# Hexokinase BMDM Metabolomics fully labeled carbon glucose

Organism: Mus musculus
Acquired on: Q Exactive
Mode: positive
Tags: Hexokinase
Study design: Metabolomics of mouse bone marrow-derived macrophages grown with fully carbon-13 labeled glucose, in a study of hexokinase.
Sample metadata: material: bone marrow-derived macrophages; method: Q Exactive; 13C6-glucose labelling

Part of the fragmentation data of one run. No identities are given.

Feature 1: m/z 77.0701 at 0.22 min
59.0598 100
77.0701 85
60.0438 57
72.0717 4

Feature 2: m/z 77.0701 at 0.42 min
59.0598 100
77.0701 86
60.0439 56
72.0720 5
74.4705 2

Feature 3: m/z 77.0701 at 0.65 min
59.0599 100
77.0701 88
60.0438 56
72.0718 4
75.4819 2

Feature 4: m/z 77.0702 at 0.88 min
59.0598 100
77.0701 84
60.0439 52
72.0719 4

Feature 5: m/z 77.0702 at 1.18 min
59.0599 100
77.0701 93
60.0438 63
72.0720 5

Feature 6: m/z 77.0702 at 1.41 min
59.0599 100
77.0701 87
60.0439 62
72.0719 4

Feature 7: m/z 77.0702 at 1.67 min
59.0599 100
77.0702 77
60.0439 53
72.0719 5

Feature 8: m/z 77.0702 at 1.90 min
59.0599 100
77.0702 83
60.0439 49
72.0719 4

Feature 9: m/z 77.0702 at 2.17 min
59.0599 100
77.0701 98
60.0439 54
72.0718 4

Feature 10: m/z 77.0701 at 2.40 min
59.0599 100
77.0702 87
60.0439 56
72.0719 5

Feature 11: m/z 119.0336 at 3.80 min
91.0543 100
73.0843 10
77.0702 4
72.0806 3
79.0543 2

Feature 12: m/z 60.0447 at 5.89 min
55.6159 100
55.7573 90
